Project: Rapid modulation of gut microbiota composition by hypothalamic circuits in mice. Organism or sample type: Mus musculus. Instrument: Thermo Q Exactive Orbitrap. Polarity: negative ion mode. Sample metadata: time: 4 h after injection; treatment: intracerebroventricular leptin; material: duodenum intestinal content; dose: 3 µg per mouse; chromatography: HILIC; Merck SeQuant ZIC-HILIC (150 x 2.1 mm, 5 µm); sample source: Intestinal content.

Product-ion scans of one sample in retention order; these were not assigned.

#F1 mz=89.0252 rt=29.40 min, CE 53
DOMINANT (over 50%): m/z 89.025
MINOR (up to 15%): m/z 58.475, 59.675, 71.901, 74.513

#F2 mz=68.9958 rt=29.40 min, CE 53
DOMINANT (over 50%): m/z 66.984

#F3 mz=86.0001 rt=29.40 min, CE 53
DOMINANT (over 50%): m/z 86.000
MINOR (up to 15%): m/z 62.246

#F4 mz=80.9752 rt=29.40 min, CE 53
DOMINANT (over 50%): m/z 55.218, 77.677

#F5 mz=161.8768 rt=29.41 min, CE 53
DOMINANT (over 50%): m/z 72.041, 88.028, 91.991, 118.031, 143.866, 161.877

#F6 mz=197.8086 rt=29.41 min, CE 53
DOMINANT (over 50%): m/z 61.988
INTERMEDIATE (15 to 50%): m/z 91.993, 162.841
MINOR (up to 15%): m/z 68.996, 91.988, 183.036, 197.808

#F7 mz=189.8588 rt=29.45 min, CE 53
DOMINANT (over 50%): m/z 61.988, 143.867
INTERMEDIATE (15 to 50%): m/z 161.877
MINOR (up to 15%): m/z 91.989, 91.994, 129.967, 189.859

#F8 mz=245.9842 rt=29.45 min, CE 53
DOMINANT (over 50%): m/z 61.988
MINOR (up to 15%): m/z 68.996

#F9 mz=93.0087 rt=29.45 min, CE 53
DOMINANT (over 50%): m/z 65.015, 93.010
INTERMEDIATE (15 to 50%): m/z 64.007, 65.999, 79.873

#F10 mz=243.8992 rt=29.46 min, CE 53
DOMINANT (over 50%): m/z 61.988
MINOR (up to 15%): m/z 51.994, 91.993, 212.250

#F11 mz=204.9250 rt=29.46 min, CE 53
DOMINANT (over 50%): m/z 61.988
MINOR (up to 15%): m/z 53.021, 78.016, 119.948

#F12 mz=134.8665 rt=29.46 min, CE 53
DOMINANT (over 50%): m/z 134.867
INTERMEDIATE (15 to 50%): m/z 65.015, 92.026
MINOR (up to 15%): m/z 66.010

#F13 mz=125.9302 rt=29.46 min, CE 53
DOMINANT (over 50%): m/z 75.976, 125.930
INTERMEDIATE (15 to 50%): m/z 56.999, 82.970

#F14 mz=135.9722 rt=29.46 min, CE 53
DOMINANT (over 50%): m/z 61.988
MINOR (up to 15%): m/z 91.992, 95.999, 103.138, 135.973

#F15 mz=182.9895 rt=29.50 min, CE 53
DOMINANT (over 50%): m/z 68.996
INTERMEDIATE (15 to 50%): m/z 112.987

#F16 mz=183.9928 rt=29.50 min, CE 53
DOMINANT (over 50%): m/z 68.996, 69.999
INTERMEDIATE (15 to 50%): m/z 113.990
MINOR (up to 15%): m/z 91.989, 91.994, 106.018, 112.987, 170.150

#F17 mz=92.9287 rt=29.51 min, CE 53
DOMINANT (over 50%): m/z 65.015, 92.929
INTERMEDIATE (15 to 50%): m/z 60.972, 64.007, 65.999, 75.981

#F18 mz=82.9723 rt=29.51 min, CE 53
DOMINANT (over 50%): m/z 52.101, 52.740, 57.549, 58.240, 60.717, 65.561, 69.700, 78.719

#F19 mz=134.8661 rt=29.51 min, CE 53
DOMINANT (over 50%): m/z 134.867
INTERMEDIATE (15 to 50%): m/z 65.015, 92.026
MINOR (up to 15%): m/z 53.047, 66.010, 91.892, 91.993

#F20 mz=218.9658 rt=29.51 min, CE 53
DOMINANT (over 50%): m/z 61.988, 68.996
MINOR (up to 15%): m/z 98.120, 154.949

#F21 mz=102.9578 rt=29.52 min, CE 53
DOMINANT (over 50%): m/z 61.988, 91.990
INTERMEDIATE (15 to 50%): m/z 50.300, 56.233, 57.196, 91.996

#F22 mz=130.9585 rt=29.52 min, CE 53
DOMINANT (over 50%): m/z 53.617, 86.716, 86.941, 88.532, 91.991, 93.458

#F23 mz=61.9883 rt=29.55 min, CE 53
DOMINANT (over 50%): m/z 61.988

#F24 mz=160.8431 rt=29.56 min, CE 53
DOMINANT (over 50%): m/z 160.843
MINOR (up to 15%): m/z 80.006, 91.991, 133.144, 139.115

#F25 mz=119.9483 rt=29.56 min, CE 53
DOMINANT (over 50%): m/z 61.988
MINOR (up to 15%): m/z 91.990

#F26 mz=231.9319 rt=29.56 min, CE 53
DOMINANT (over 50%): m/z 61.988
MINOR (up to 15%): m/z 73.976, 91.991, 99.927, 100.113

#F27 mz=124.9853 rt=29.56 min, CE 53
DOMINANT (over 50%): m/z 61.988
INTERMEDIATE (15 to 50%): m/z 96.961
MINOR (up to 15%): m/z 91.991, 101.132

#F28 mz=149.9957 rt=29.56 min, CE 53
DOMINANT (over 50%): m/z 91.990, 102.105, 104.079, 122.949

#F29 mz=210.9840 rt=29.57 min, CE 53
DOMINANT (over 50%): m/z 68.996, 91.990, 126.032
INTERMEDIATE (15 to 50%): m/z 56.999, 57.943, 90.981

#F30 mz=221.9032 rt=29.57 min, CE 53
DOMINANT (over 50%): m/z 91.992, 99.927, 118.902
INTERMEDIATE (15 to 50%): m/z 79.983, 90.925, 177.006

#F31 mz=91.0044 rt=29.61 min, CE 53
DOMINANT (over 50%): m/z 51.012, 51.478, 56.912, 60.425, 63.095, 64.382, 75.602

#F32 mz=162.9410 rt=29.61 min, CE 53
DOMINANT (over 50%): m/z 61.988
MINOR (up to 15%): m/z 62.801, 70.508, 88.195, 118.994, 147.502

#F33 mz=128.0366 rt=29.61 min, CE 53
DOMINANT (over 50%): m/z 128.037
INTERMEDIATE (15 to 50%): m/z 50.187, 64.259, 91.993, 108.979

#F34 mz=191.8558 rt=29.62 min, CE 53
DOMINANT (over 50%): m/z 61.988
INTERMEDIATE (15 to 50%): m/z 145.865, 163.875
MINOR (up to 15%): m/z 89.035, 90.065, 92.937, 92.999, 164.147

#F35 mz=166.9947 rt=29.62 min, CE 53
DOMINANT (over 50%): m/z 68.996
INTERMEDIATE (15 to 50%): m/z 63.504, 73.714, 86.078, 114.458, 132.790
MINOR (up to 15%): m/z 68.696, 141.498

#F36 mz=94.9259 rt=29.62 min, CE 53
DOMINANT (over 50%): m/z 94.926
INTERMEDIATE (15 to 50%): m/z 55.051, 63.046, 76.004, 87.084, 91.993

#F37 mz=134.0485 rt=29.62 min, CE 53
DOMINANT (over 50%): m/z 91.993, 134.049
INTERMEDIATE (15 to 50%): m/z 59.987, 70.923, 92.026

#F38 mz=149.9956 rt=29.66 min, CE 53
DOMINANT (over 50%): m/z 106.006, 149.996
INTERMEDIATE (15 to 50%): m/z 60.311, 91.991, 94.616
MINOR (up to 15%): m/z 62.648

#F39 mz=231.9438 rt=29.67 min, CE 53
DOMINANT (over 50%): m/z 61.988
MINOR (up to 15%): m/z 69.999, 99.927, 146.968, 159.822

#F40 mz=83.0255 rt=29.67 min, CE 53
DOMINANT (over 50%): m/z 83.026
MINOR (up to 15%): m/z 51.832, 65.014, 66.956, 70.321, 77.809

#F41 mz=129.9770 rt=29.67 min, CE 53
DOMINANT (over 50%): m/z 61.988
MINOR (up to 15%): m/z 80.085, 91.990, 91.995

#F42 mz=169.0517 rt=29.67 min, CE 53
DOMINANT (over 50%): m/z 56.939, 58.020, 76.970, 82.908, 83.014, 85.030

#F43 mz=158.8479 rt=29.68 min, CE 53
DOMINANT (over 50%): m/z 68.996, 91.990, 158.849
INTERMEDIATE (15 to 50%): m/z 50.459, 62.853, 78.130, 127.739

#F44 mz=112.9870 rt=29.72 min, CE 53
DOMINANT (over 50%): m/z 68.996
MINOR (up to 15%): m/z 112.987

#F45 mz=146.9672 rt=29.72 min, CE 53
DOMINANT (over 50%): m/z 61.988

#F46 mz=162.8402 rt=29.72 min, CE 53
DOMINANT (over 50%): m/z 61.988, 162.840
MINOR (up to 15%): m/z 50.707, 91.990, 125.260

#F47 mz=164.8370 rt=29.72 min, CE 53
DOMINANT (over 50%): m/z 164.837
INTERMEDIATE (15 to 50%): m/z 61.988
MINOR (up to 15%): m/z 50.016, 51.013, 70.101, 81.043, 83.964, 115.112

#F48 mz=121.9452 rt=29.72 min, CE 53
DOMINANT (over 50%): m/z 61.988
MINOR (up to 15%): m/z 60.978, 63.993, 91.991

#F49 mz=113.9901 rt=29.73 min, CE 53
DOMINANT (over 50%): m/z 68.996, 69.999
INTERMEDIATE (15 to 50%): m/z 77.971, 92.865, 93.054

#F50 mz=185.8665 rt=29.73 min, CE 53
DOMINANT (over 50%): m/z 61.988, 139.874, 157.885
INTERMEDIATE (15 to 50%): m/z 91.990

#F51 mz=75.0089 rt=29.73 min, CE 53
DOMINANT (over 50%): m/z 75.009
INTERMEDIATE (15 to 50%): m/z 72.937

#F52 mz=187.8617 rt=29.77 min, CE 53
DOMINANT (over 50%): m/z 61.988
INTERMEDIATE (15 to 50%): m/z 141.869, 159.880
MINOR (up to 15%): m/z 93.119, 135.154, 187.863

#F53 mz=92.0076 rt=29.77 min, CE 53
DOMINANT (over 50%): m/z 53.484, 54.645, 72.887, 89.763

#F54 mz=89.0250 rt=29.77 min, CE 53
DOMINANT (over 50%): m/z 89.025
MINOR (up to 15%): m/z 57.916, 63.970, 69.048

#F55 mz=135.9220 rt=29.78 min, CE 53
DOMINANT (over 50%): m/z 61.988
INTERMEDIATE (15 to 50%): m/z 91.991
MINOR (up to 15%): m/z 62.994, 63.957, 73.104, 83.060, 89.983, 109.044

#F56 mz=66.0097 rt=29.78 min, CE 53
DOMINANT (over 50%): m/z 66.010
MINOR (up to 15%): m/z 50.503, 51.234, 51.630, 52.353, 54.518, 58.280

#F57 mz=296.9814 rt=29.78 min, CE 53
DOMINANT (over 50%): m/z 68.996
INTERMEDIATE (15 to 50%): m/z 91.989, 183.013
MINOR (up to 15%): m/z 69.951, 115.014, 119.052, 121.162, 224.000, 249.837

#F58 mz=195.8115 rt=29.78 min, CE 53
DOMINANT (over 50%): m/z 61.988, 91.993, 160.844
INTERMEDIATE (15 to 50%): m/z 58.062

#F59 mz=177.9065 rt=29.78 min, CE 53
DOMINANT (over 50%): m/z 61.988
INTERMEDIATE (15 to 50%): m/z 92.929
MINOR (up to 15%): m/z 54.024, 86.056, 91.994

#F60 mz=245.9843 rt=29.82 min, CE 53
DOMINANT (over 50%): m/z 61.988
MINOR (up to 15%): m/z 68.996, 91.991, 167.146

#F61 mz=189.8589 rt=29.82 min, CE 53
DOMINANT (over 50%): m/z 61.988
INTERMEDIATE (15 to 50%): m/z 143.867, 161.877
MINOR (up to 15%): m/z 84.868, 91.992

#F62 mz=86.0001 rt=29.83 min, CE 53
DOMINANT (over 50%): m/z 86.000
MINOR (up to 15%): m/z 59.072, 75.160, 79.227

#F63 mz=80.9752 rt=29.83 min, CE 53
DOMINANT (over 50%): m/z 70.432, 79.112

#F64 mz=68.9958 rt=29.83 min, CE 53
DOMINANT (over 50%): m/z 51.580, 56.964

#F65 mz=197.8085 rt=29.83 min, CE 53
DOMINANT (over 50%): m/z 61.988, 162.841
INTERMEDIATE (15 to 50%): m/z 52.939, 58.967, 60.082, 63.902, 68.996, 91.990, 161.102, 197.809
MINOR (up to 15%): m/z 59.067

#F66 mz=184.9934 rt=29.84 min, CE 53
DOMINANT (over 50%): m/z 68.996
INTERMEDIATE (15 to 50%): m/z 91.989, 91.995, 107.027, 114.991

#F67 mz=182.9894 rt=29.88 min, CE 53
DOMINANT (over 50%): m/z 68.996
INTERMEDIATE (15 to 50%): m/z 112.987

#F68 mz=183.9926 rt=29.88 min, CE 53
DOMINANT (over 50%): m/z 68.996, 69.999
INTERMEDIATE (15 to 50%): m/z 113.991
MINOR (up to 15%): m/z 64.007, 78.994, 112.987, 143.846, 174.942

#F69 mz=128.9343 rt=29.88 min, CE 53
DOMINANT (over 50%): m/z 84.944
MINOR (up to 15%): m/z 53.178, 61.273, 80.516, 91.993, 119.929, 124.586

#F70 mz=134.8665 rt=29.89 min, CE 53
DOMINANT (over 50%): m/z 134.867
INTERMEDIATE (15 to 50%): m/z 65.015, 92.026
MINOR (up to 15%): m/z 119.028

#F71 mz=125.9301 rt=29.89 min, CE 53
DOMINANT (over 50%): m/z 125.930
INTERMEDIATE (15 to 50%): m/z 86.890, 91.988, 91.993, 109.007

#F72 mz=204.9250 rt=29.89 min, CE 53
DOMINANT (over 50%): m/z 61.988
MINOR (up to 15%): m/z 151.849, 172.968, 181.134

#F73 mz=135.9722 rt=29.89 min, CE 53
DOMINANT (over 50%): m/z 61.988
INTERMEDIATE (15 to 50%): m/z 135.973
MINOR (up to 15%): m/z 56.072, 100.045

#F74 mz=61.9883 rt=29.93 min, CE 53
DOMINANT (over 50%): m/z 61.988

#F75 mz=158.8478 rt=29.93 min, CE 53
DOMINANT (over 50%): m/z 69.696, 85.258, 95.967, 127.156, 148.991

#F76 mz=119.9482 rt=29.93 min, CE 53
DOMINANT (over 50%): m/z 61.988
MINOR (up to 15%): m/z 119.948

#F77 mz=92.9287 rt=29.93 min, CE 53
DOMINANT (over 50%): m/z 65.015, 92.929
INTERMEDIATE (15 to 50%): m/z 52.028, 52.080, 64.007, 65.999

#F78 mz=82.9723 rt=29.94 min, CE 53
DOMINANT (over 50%): m/z 50.230, 81.227

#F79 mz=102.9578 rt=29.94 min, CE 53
DOMINANT (over 50%): m/z 61.988
INTERMEDIATE (15 to 50%): m/z 55.983

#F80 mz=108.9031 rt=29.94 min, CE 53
DOMINANT (over 50%): m/z 63.981, 91.870, 91.992, 99.012

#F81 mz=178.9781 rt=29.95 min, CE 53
DOMINANT (over 50%): m/z 84.991
INTERMEDIATE (15 to 50%): m/z 91.989, 91.994
MINOR (up to 15%): m/z 52.951

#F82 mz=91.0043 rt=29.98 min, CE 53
DOMINANT (over 50%): m/z 51.418, 52.121, 85.804

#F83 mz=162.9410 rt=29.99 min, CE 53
DOMINANT (over 50%): m/z 61.988
MINOR (up to 15%): m/z 91.992, 96.962, 108.113, 131.929

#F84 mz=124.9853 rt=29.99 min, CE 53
DOMINANT (over 50%): m/z 61.988
INTERMEDIATE (15 to 50%): m/z 96.961
MINOR (up to 15%): m/z 56.889, 56.971, 91.991, 98.014

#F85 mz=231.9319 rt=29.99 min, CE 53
DOMINANT (over 50%): m/z 61.988
INTERMEDIATE (15 to 50%): m/z 99.927
MINOR (up to 15%): m/z 91.993, 174.920, 184.851, 198.009

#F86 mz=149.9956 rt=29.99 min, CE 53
DOMINANT (over 50%): m/z 91.987, 91.993, 92.929
INTERMEDIATE (15 to 50%): m/z 120.074

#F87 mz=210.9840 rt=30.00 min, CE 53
DOMINANT (over 50%): m/z 68.996, 91.993, 170.979, 183.873

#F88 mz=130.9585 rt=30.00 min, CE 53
DOMINANT (over 50%): m/z 54.291, 57.138, 60.118, 61.781, 65.519, 73.787, 79.847, 81.317, 81.322, 86.941, 91.992, 105.833

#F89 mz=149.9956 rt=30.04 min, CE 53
DOMINANT (over 50%): m/z 149.996
INTERMEDIATE (15 to 50%): m/z 91.992, 106.006
MINOR (up to 15%): m/z 80.994

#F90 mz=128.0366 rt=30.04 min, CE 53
DOMINANT (over 50%): m/z 128.037
INTERMEDIATE (15 to 50%): m/z 63.065, 91.991, 116.139, 123.115

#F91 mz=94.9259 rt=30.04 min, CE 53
DOMINANT (over 50%): m/z 91.990, 94.926
INTERMEDIATE (15 to 50%): m/z 78.908
